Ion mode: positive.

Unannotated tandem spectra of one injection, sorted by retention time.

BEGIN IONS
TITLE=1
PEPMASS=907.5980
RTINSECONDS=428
191.1803 2
283.2541 2
285.0232 3
294.1081 3
305.0642 3
351.1715 2
444.3317 3
451.2485 2
516.0701 3
520.3720 4
528.8632 2
553.3321 2
597.3751 2
617.2730 3
626.3486 3
866.6584 2
904.6645 2
907.5941 100
END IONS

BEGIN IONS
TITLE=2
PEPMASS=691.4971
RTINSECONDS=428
87.0420 2
89.0585 2
175.1036 3
286.2068 2
296.2389 2
337.9485 2
548.3649 2
612.2377 2
632.8470 2
634.4664 2
650.7029 2
660.9673 1
673.4128 1
687.6074 2
688.3031 2
688.4613 3
689.4711 4
691.4961 100
END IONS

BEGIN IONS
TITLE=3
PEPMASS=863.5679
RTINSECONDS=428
149.0463 4
151.0331 3
228.1446 3
251.1453 3
285.2815 4
444.2831 3
477.3873 4
559.2388 3
611.4257 3
656.2159 3
731.4072 3
817.5019 3
844.9918 3
859.5907 4
860.5156 4
860.5604 5
861.0103 5
863.5708 100
END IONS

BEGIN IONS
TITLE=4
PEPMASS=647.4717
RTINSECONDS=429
119.0906 3
156.9849 3
253.2693 3
293.2286 3
343.1400 3
481.1545 4
502.1062 3
519.2689 3
587.2971 3
613.3514 4
613.3796 4
621.8782 4
632.8341 3
643.4549 4
643.9211 5
644.0204 3
645.4304 4
647.4744 100
END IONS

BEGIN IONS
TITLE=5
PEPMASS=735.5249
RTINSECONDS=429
133.0943 2
251.2008 2
321.1223 2
345.2441 2
363.2057 2
512.2396 2
539.2754 2
543.3628 2
687.4565 3
697.2046 2
731.4883 5
731.9313 2
732.4902 10
732.5544 2
733.2443 2
733.3908 3
733.4898 4
735.5250 100
END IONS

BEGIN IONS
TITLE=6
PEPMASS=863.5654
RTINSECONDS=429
103.0751 3
155.1096 3
204.9992 2
351.1491 3
369.1903 2
413.3361 2
438.1321 3
447.3109 3
485.3681 3
527.3380 2
607.8994 2
720.0894 2
766.7100 3
807.0083 3
836.8747 3
861.5058 3
861.5674 2
863.5693 100
END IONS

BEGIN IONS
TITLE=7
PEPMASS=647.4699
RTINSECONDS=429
101.0629 2
146.0987 2
177.1140 2
189.1115 2
229.0445 2
237.1499 2
451.2639 2
623.2612 2
634.4929 2
640.9067 2
643.9958 4
644.0532 3
644.3489 4
644.4276 5
645.0245 3
645.3832 4
645.4551 2
647.4702 100
END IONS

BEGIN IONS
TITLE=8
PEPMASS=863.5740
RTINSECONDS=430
128.1537 3
128.9544 3
221.1308 4
227.1246 3
310.2922 4
311.2718 3
405.1782 3
425.0482 3
448.3049 4
463.3727 3
730.1509 3
784.1375 3
797.5146 3
805.3932 3
837.9424 4
840.3874 3
861.4919 4
863.5716 100
END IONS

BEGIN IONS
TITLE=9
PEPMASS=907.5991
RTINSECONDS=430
175.1190 2
252.9314 2
301.2652 3
307.2645 2
430.3006 3
494.3239 2
553.3403 2
591.3966 2
625.3572 2
702.7031 3
744.8832 2
795.3736 2
882.8692 2
898.0620 2
904.5269 3
905.1293 3
905.5628 4
907.5992 100
END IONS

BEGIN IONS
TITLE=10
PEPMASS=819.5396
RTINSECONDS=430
169.1986 3
197.0908 4
233.0716 5
277.0998 3
286.2524 3
420.8589 3
528.2662 3
531.3474 4
644.0075 3
685.4402 3
756.9651 3
768.6046 3
772.0653 3
799.5451 3
815.6649 3
817.4636 3
817.7308 3
819.5436 100
END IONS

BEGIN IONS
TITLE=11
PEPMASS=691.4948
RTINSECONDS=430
89.0607 2
133.0433 2
184.0723 2
243.0841 2
325.1222 2
349.7888 2
363.2155 2
364.2343 2
406.2115 2
411.3272 2
451.2609 2
507.1200 2
509.2734 2
686.6254 2
687.4958 2
688.4774 14
689.4689 5
691.5005 100
END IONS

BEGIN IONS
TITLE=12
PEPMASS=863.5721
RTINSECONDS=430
133.0872 2
137.0900 3
160.0210 3
213.2111 2
220.0657 2
280.2120 3
349.1588 4
385.2007 3
406.2742 3
419.3009 2
518.8586 2
599.3641 2
654.4099 3
698.4242 3
721.2785 3
860.5477 3
861.9765 2
863.5699 100
END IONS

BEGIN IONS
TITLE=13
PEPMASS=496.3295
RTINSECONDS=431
89.0591 16
97.0612 6
121.0982 8
133.0854 11
145.1012 6
147.1007 6
163.0432 6
166.0904 7
221.1476 7
304.7402 8
308.2310 6
309.2817 9
440.3493 8
479.3957 6
494.2839 9
494.3107 8
494.3919 12
496.3259 100
END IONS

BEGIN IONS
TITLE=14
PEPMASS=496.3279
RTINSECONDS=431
89.0610 13
99.1181 5
121.0737 6
127.0789 5
184.0793 6
199.1359 6
219.1401 5
277.2126 5
299.2761 5
323.2076 7
325.0930 5
333.1509 5
367.2987 5
373.2875 9
475.2963 9
479.3931 8
493.2797 8
496.3297 100
END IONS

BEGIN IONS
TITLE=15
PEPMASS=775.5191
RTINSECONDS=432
85.1013 4
89.0602 8
183.2119 3
214.1284 4
259.1132 4
310.2781 3
340.1146 4
405.4007 5
430.3694 4
493.2575 3
521.0417 3
553.4208 3
585.2587 4
707.5150 5
709.1061 3
749.5250 5
772.4621 4
775.5162 100
END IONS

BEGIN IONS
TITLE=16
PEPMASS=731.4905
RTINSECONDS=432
133.0864 6
176.9933 4
259.1570 5
329.3076 4
388.2616 5
401.2310 5
415.2461 4
427.4933 5
495.3025 4
573.0004 6
618.4008 6
663.3970 4
680.4175 4
696.8977 4
717.9760 4
728.3793 4
729.4578 4
731.4921 100
END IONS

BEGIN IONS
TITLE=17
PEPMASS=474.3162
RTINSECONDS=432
83.0198 8
133.0849 6
152.9980 7
177.1149 10
251.0385 7
257.0340 7
264.1583 10
264.9073 8
286.2147 9
309.2882 10
327.1982 6
417.3775 6
431.3415 7
471.3026 12
471.3662 26
472.3559 15
472.7799 8
474.3152 100
END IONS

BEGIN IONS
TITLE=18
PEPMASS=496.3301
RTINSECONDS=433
89.0564 7
99.1136 9
113.1342 6
163.0266 8
173.1034 10
181.1938 8
195.1337 6
256.1207 7
269.2438 10
283.2659 9
307.0821 9
310.2628 7
403.2178 7
411.3301 7
437.2220 7
494.2804 7
494.3357 7
496.3295 100
END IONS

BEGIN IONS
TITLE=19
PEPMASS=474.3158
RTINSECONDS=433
89.0545 8
103.0744 9
104.0782 8
133.0847 9
135.1151 9
183.1417 7
188.1040 12
201.0803 7
237.1690 6
264.2039 11
265.2123 9
312.7558 7
323.0819 10
363.1743 7
441.3048 10
471.3607 14
472.3833 13
474.3188 100
END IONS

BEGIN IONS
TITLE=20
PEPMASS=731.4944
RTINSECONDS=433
89.0621 8
131.0723 5
163.0752 6
191.1284 5
211.1136 7
244.0522 5
283.2619 5
299.1968 6
423.7598 5
534.4846 5
646.4911 5
657.4271 6
697.9603 5
710.0551 8
728.4698 5
729.4548 6
729.5361 7
731.4915 100
END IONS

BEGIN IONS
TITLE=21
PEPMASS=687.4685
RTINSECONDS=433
85.0983 6
125.1361 8
177.1136 7
191.1233 6
307.2683 6
344.1557 6
381.1250 6
397.2188 7
423.2434 6
423.3626 7
469.2925 6
556.3839 7
574.3535 7
658.4378 6
684.4291 7
684.9325 6
685.4520 6
687.4617 100
END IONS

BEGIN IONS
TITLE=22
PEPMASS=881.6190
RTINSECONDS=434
100.0469 5
233.0735 5
272.2759 3
399.2984 4
437.2130 3
463.6809 4
551.3301 4
572.2412 5
607.4895 5
693.5227 4
730.9682 4
752.4128 4
764.5779 5
806.1567 4
820.5411 4
849.4222 4
879.1530 4
881.6149 100
END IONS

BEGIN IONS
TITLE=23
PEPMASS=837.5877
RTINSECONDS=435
123.0116 4
177.1143 4
189.0768 3
283.2564 3
309.1795 4
365.1677 4
535.2942 3
545.3638 5
591.3842 4
615.1187 3
634.2672 4
768.4391 4
776.0015 4
797.6007 4
833.5306 4
834.5119 4
835.5331 6
837.5911 100
END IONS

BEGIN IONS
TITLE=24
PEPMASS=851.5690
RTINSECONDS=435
132.9839 4
144.9308 3
184.0697 3
222.1373 3
270.0856 4
283.2690 5
410.8100 3
424.1938 3
540.3685 3
667.4899 3
738.4237 4
779.5229 3
829.5309 4
848.5278 4
849.4744 4
849.5414 5
849.5940 6
851.5704 100
END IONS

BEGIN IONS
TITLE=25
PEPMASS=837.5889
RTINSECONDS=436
243.1444 3
283.0128 4
289.1730 3
453.3239 3
558.0152 4
586.7685 4
607.3979 3
719.1648 3
731.4952 3
775.4948 3
781.5693 3
801.4572 4
817.9105 3
833.3781 3
833.5045 5
834.6616 4
835.5538 6
837.5904 100
END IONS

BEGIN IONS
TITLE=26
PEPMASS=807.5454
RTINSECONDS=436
167.1073 4
199.1310 5
201.0699 5
311.3032 4
333.1747 4
347.3059 3
353.2665 4
373.2570 5
441.3283 5
515.7855 5
533.3129 5
552.3102 4
600.3165 4
611.3763 4
803.5168 5
804.4390 5
805.5237 8
807.5497 100
END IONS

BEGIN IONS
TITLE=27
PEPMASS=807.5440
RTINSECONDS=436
89.0585 5
134.0973 4
178.1149 2
295.1547 5
551.2983 3
551.3459 2
652.4489 2
734.0771 3
767.4830 2
771.4235 3
771.4719 3
779.9698 3
803.4617 3
804.0412 3
804.5092 3
804.9746 3
805.5097 3
807.5477 100
END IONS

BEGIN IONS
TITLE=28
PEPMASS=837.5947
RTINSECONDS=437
111.1164 4
175.0234 3
178.1211 3
187.1220 4
191.1797 3
277.0958 3
333.2270 3
358.2303 3
395.2111 3
651.5215 4
658.0470 4
686.0301 3
777.5486 3
807.3344 4
834.0043 4
835.5566 3
836.0084 3
837.5912 100
END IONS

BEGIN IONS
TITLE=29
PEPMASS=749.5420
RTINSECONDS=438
89.0614 5
139.0655 5
162.0671 3
195.1101 7
201.1482 5
219.1676 4
272.1378 4
279.1639 7
291.8451 4
607.0183 4
614.8314 5
636.1766 4
657.2977 4
691.5001 4
731.0077 4
745.5721 4
747.4123 4
749.5366 100
END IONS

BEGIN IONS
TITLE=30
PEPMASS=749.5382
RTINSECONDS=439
89.0579 3
121.0752 4
191.1402 3
285.1071 3
300.1990 3
366.7694 3
395.2974 3
413.2986 3
457.3944 3
508.8328 3
523.2940 4
558.0137 3
652.4178 3
727.3458 3
746.4101 3
746.4746 4
747.4612 6
749.5402 100
END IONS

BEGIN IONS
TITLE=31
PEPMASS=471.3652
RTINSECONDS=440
83.0859 5
89.0594 7
125.0947 4
135.0027 4
149.1311 4
151.1110 5
161.1319 4
172.0578 5
193.2019 3
201.1030 4
282.2291 5
332.8216 5
369.1888 6
410.3879 4
453.3699 5
456.7649 6
469.3200 6
471.3635 100
END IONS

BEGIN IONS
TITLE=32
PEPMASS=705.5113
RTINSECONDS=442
89.0578 3
133.0855 6
154.9684 3
232.0384 3
269.0097 3
283.2598 3
344.2520 3
397.1373 3
421.1551 3
514.7115 4
579.3839 3
644.0206 12
648.4543 3
701.4536 3
702.4215 3
702.9826 3
703.4317 5
705.5146 100
END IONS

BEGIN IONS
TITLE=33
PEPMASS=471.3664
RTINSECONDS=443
89.0577 3
123.0477 2
131.1044 3
141.1653 3
183.2128 2
195.0939 2
205.0020 4
220.2049 2
261.2214 3
317.3119 2
354.1633 3
405.0096 3
415.1935 2
438.3355 3
455.3356 3
469.2913 5
469.3234 10
471.3648 100
END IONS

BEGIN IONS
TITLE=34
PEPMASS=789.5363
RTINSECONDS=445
135.1148 3
163.1134 4
173.0820 3
230.9618 3
247.1656 3
309.2809 4
371.1470 3
384.1140 3
426.2652 4
437.2336 3
603.5348 6
617.8462 4
650.9534 4
653.8042 3
756.9958 3
785.5090 5
787.5226 3
789.5312 100
END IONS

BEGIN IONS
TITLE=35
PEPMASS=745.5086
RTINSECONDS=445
80.9512 3
108.0890 3
215.1290 4
275.1460 3
283.2619 3
379.3945 3
481.2140 3
484.3460 2
523.4224 3
584.2753 2
605.4006 3
623.3868 3
682.4175 2
708.9946 3
713.4471 2
743.4529 5
743.5313 5
745.5109 100
END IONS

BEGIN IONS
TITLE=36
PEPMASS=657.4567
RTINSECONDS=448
86.0962 2
127.1486 2
131.0668 2
268.1305 1
283.1622 3
297.9140 2
309.1883 2
309.2718 3
393.3382 2
504.3036 2
541.0490 1
562.3813 2
616.7540 2
620.8951 2
637.4704 2
640.3347 2
654.4444 1
657.4507 100
END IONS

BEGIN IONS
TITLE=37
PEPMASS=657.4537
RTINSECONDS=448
221.1393 2
232.1253 1
265.1591 1
285.2779 1
309.2841 1
322.2503 1
377.2878 1
571.0880 1
620.9172 1
640.8696 1
653.4609 1
654.4209 1
654.5050 1
654.8903 2
655.3417 1
655.3896 1
655.4610 1
657.4577 100
END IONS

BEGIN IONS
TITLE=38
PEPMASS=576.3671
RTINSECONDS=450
108.0840 8
117.0938 8
119.0789 11
133.0836 8
232.1395 11
235.1211 7
309.2871 12
311.2938 19
312.2965 13
383.2420 7
509.5568 8
572.3796 7
573.0224 27
573.3541 13
573.4351 100
573.9006 8
574.4366 83
576.3625 70
END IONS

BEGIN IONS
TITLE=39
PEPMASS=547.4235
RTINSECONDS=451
127.0046 6
151.0758 8
168.0663 7
208.1313 8
215.1385 7
283.1799 10
309.2815 100
309.9511 6
310.2840 21
312.8170 8
321.1303 8
347.2632 8
377.3028 7
475.9939 7
511.8356 6
543.6790 6
544.3945 13
545.3477 24
END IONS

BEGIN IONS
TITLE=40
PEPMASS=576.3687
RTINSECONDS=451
123.1173 6
143.1092 6
189.0428 6
255.1179 6
311.2941 8
384.9763 4
431.7602 5
439.0059 4
461.1310 4
557.8643 7
558.2966 7
573.0240 9
573.3658 17
573.4290 100
573.5052 5
573.8571 4
574.4362 31
576.3634 39
END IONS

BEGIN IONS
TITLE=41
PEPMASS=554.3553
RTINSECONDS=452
101.0600 9
115.9561 6
148.9822 8
181.0872 7
298.1641 6
311.2948 25
311.3301 7
313.3203 8
365.3113 7
377.1730 8
467.2057 6
491.0312 7
522.3081 6
525.6224 7
550.8293 10
551.3583 18
551.8577 7
554.3523 100
END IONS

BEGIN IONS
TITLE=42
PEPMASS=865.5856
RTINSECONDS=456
171.1395 5
189.1170 5
259.1590 6
271.1353 5
283.0600 5
302.2017 6
428.9854 6
473.2972 7
609.3599 7
661.5666 5
677.3740 8
794.4444 5
833.9380 6
862.5148 5
862.6786 6
863.5435 7
864.0471 9
865.5875 100
END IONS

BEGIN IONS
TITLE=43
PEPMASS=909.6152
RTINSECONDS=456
101.0700 8
271.1523 7
288.0128 12
417.2009 9
451.1071 8
485.3041 7
521.3423 8
564.3065 11
591.3964 10
625.3386 8
648.4764 10
655.4574 8
767.3378 7
848.5765 8
860.4405 8
905.5940 8
907.6061 17
909.6033 100
END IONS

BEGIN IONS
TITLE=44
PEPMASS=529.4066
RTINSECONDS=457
170.1645 6
171.0555 5
227.1323 6
248.9232 5
338.3467 5
338.9608 6
345.2658 5
362.8194 5
366.9227 5
391.2394 4
396.7131 5
497.9926 5
525.3895 5
526.3632 20
527.1984 6
527.3098 6
527.3725 18
529.4109 100
END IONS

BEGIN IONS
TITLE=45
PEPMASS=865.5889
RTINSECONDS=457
133.0823 5
202.0782 5
260.1617 7
317.1802 4
320.2125 5
405.1985 5
427.3619 5
429.2340 4
616.8278 5
625.3110 6
759.3827 6
793.5664 5
803.4978 5
862.5723 5
863.2792 6
863.5132 5
864.0726 5
865.5817 100
END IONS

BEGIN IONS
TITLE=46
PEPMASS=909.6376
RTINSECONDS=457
136.0374 81
157.0299 73
184.0776 78
209.1132 57
233.0725 73
295.1935 78
313.2930 78
355.2508 59
424.9358 68
547.0100 68
693.0846 54
739.4038 57
827.5955 62
906.3611 92
906.6606 68
907.5587 68
907.6480 62
908.0871 100
END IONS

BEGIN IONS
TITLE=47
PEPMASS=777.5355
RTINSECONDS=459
184.0752 7
226.9498 9
239.1897 7
306.1814 8
315.9569 7
450.2788 9
469.3436 8
522.7960 9
662.3065 8
709.9399 7
723.5039 7
747.5326 13
760.8893 8
774.4561 10
775.4930 10
775.9890 11
776.0316 9
777.5309 100
END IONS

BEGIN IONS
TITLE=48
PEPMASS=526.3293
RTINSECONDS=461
97.1035 8
137.0940 7
161.1289 7
188.1034 10
201.1654 10
203.0643 7
215.0987 8
268.1161 7
340.4221 8
374.3168 7
467.3568 14
468.9595 7
484.3492 7
495.5627 10
511.3679 10
519.3083 8
523.3465 20
526.3277 100
END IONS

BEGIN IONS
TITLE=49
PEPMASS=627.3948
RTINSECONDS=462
197.1276 12
233.2032 9
242.9307 11
246.9205 9
247.9321 10
269.1815 10
285.9598 10
294.9716 9
305.9728 10
503.3697 9
531.7822 10
537.2085 11
561.3228 11
567.0375 11
624.0410 100
625.0413 14
625.3978 9
627.4005 62
END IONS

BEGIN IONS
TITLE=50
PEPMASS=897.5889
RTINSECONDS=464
80.9465 7
222.8949 9
245.1154 7
254.0487 6
255.1432 9
277.0085 7
299.1635 9
330.9509 6
375.2056 8
391.1800 8
473.2512 7
481.3573 7
748.3765 6
776.4946 6
854.0956 6
867.4909 6
895.6222 13
897.5955 100
END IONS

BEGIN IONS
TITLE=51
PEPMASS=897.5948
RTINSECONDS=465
122.9640 9
315.1871 7
359.1696 6
398.3202 10
413.0329 6
443.0506 6
447.0248 7
605.2170 7
609.0729 7
631.3199 8
668.3652 7
715.4469 8
835.0092 9
835.9704 8
878.5403 7
878.9326 10
895.6275 35
897.5892 100
END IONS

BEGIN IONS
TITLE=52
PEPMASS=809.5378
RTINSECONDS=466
107.0484 5
113.1324 6
138.9060 5
179.1048 6
295.1960 5
387.3392 6
401.0374 6
415.2610 6
447.0721 5
484.3887 6
521.8286 7
612.3134 7
616.3171 5
746.4547 6
749.0159 5
805.5131 5
807.5813 20
809.5408 100
END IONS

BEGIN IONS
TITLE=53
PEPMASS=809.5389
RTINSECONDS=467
184.0748 3
190.9194 3
247.2462 3
265.0103 4
267.1976 3
269.2143 4
309.2741 6
338.9469 3
379.1524 3
451.3766 3
716.1273 5
788.3940 5
793.9744 4
805.5214 8
805.5833 3
806.6062 4
807.5831 19
809.5418 100
END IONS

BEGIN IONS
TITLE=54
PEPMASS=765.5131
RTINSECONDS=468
123.0397 7
173.1422 6
238.9489 5
393.2311 5
438.3608 5
483.1283 6
625.3536 5
627.7317 6
681.7213 6
713.7351 5
722.4234 9
743.9233 6
761.5202 9
762.4347 11
762.5675 5
763.4656 7
763.5486 35
765.5118 100
END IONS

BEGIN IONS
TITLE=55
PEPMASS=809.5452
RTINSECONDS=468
169.1194 5
311.2936 9
352.1859 6
365.1937 5
415.2071 8
442.1587 5
444.8652 6
641.4162 5
746.6711 6
775.5112 6
790.0325 6
793.9323 6
805.5340 8
807.4747 7
807.5234 6
807.5851 11
807.8428 6
809.5393 100
END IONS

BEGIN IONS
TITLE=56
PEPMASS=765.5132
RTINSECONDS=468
80.9495 6
103.0493 8
149.0881 6
263.0328 6
466.4266 6
493.1875 8
505.3660 9
533.3155 7
591.1729 6
598.4641 6
716.3930 7
736.4805 7
762.3104 6
762.4977 6
762.9166 6
763.4514 6
763.5488 33
765.5114 100
END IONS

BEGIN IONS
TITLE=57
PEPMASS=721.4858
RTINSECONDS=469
107.9640 7
149.0635 5
216.1357 5
367.1859 7
427.2453 6
458.3607 6
470.1764 5
482.7274 5
519.2548 5
532.4263 5
625.5429 7
692.7437 5
717.4802 7
718.9464 6
719.4119 5
719.4545 11
719.5308 17
721.4846 100
END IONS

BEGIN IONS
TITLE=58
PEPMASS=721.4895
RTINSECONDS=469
135.1182 6
141.0654 8
247.0989 6
278.2065 5
311.2939 8
333.2207 8
345.2380 7
375.2000 7
377.3430 6
391.2056 7
465.2403 6
545.1376 6
609.4371 6
718.4794 13
718.6414 6
719.4323 12
719.5273 41
721.4829 100
END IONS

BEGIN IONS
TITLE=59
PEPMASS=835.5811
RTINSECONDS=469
173.0221 3
173.0863 3
184.8890 2
278.1553 3
364.0407 2
548.4769 3
551.2739 2
551.3076 3
555.6113 4
652.5362 4
670.0834 3
706.9009 3
729.1625 3
749.5038 3
774.4833 3
821.7114 3
833.5579 9
835.5766 100
END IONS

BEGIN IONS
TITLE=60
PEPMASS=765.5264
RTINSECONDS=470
209.1166 18
243.1049 21
255.0657 26
438.3331 15
446.2954 15
449.2399 15
472.3134 20
493.3383 18
519.2826 20
584.3644 18
637.4390 21
647.4651 18
682.9385 15
703.4858 24
746.3763 17
762.4511 18
762.4967 24
763.5518 100
END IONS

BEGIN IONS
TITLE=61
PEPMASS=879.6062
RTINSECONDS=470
155.0675 4
208.0531 4
226.9014 4
277.2148 4
309.2899 5
311.2968 4
361.2751 4
435.7238 4
616.2964 5
644.2831 5
796.4784 4
818.9797 6
836.5679 4
849.5159 4
876.0138 6
876.1699 6
877.4391 4
879.6069 100
END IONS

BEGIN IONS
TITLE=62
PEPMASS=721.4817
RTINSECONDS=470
87.0434 8
187.1092 9
209.0116 7
239.1446 6
242.9423 7
302.1355 6
315.1431 7
383.0176 9
605.3279 5
685.5124 7
717.4789 12
718.4833 25
719.4540 11
719.5189 26
719.5704 10
719.9193 9
719.9771 7
721.4890 100
END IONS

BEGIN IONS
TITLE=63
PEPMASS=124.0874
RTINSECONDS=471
84.0445 5
124.0866 100
END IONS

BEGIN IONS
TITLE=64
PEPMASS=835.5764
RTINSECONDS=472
111.1166 2
123.1134 3
133.0840 2
148.9690 2
176.9662 2
183.1095 3
207.9921 3
301.0067 2
309.2742 2
311.3147 3
527.3218 2
706.4432 2
752.4815 3
752.9785 3
772.5070 2
773.4009 3
832.5242 2
835.5741 100
END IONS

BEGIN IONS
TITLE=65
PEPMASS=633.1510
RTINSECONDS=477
188.1054 4
223.0684 5
286.0181 5
287.0009 4
297.0814 3
299.0785 4
301.0545 8
311.2968 23
312.2983 7
337.2599 3
345.0037 6
373.1063 4
374.0995 6
440.3321 4
630.3385 4
631.4108 7
631.4916 4
633.1523 100
END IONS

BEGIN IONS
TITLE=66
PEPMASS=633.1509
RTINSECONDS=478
111.0602 3
133.0874 2
223.0553 4
227.0418 5
228.0387 3
299.0877 3
308.1686 3
311.2944 7
355.0751 3
357.0809 6
362.0361 3
371.1031 4
372.0971 5
373.1061 9
376.0732 3
631.4203 9
631.4818 6
633.1530 100
END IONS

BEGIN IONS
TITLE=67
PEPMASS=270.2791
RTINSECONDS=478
201.1655 5
215.1013 6
230.1350 4
270.2818 100
END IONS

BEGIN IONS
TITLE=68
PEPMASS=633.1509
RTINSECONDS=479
83.0893 7
95.0800 7
223.0554 6
224.0558 6
227.0420 15
253.0272 7
271.1293 7
273.2040 6
283.0424 6
301.0721 9
311.3032 11
345.0540 7
373.0901 13
446.1085 7
447.1236 8
484.3814 9
602.3544 6
633.1556 100
END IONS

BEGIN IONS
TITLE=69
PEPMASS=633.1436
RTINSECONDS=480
88.9349 5
123.0410 6
129.0234 5
192.9998 5
213.1621 4
284.1874 6
299.0734 10
311.2878 7
331.1680 4
356.0626 12
373.1133 5
421.2458 5
506.2906 5
527.7780 5
617.3755 6
631.4498 8
631.6152 5
633.1470 100
END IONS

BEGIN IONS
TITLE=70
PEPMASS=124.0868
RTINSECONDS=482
83.0652 6
124.0869 100
END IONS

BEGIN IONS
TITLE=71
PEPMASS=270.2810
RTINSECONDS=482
124.0123 7
134.0609 10
134.0966 7
162.0812 5
175.1439 6
188.8742 5
245.1580 5
252.2754 5
270.2812 100
END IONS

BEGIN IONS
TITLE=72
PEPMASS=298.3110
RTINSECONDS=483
85.0998 9
173.1555 6
176.1499 5
206.9909 5
279.2692 4
282.2546 5
298.3081 100
END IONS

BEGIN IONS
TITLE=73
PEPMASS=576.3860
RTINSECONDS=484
175.1157 7
177.1180 9
226.9563 6
248.9039 7
283.2859 6
285.1639 5
313.2645 9
323.3309 6
357.3335 7
370.3531 7
379.0038 5
396.0087 5
449.2858 5
481.5560 5
516.9797 6
543.9143 5
574.3262 6
576.3824 100
END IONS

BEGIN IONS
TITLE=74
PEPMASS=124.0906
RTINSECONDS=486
83.0646 6
84.0554 6
107.0593 4
124.0870 100
END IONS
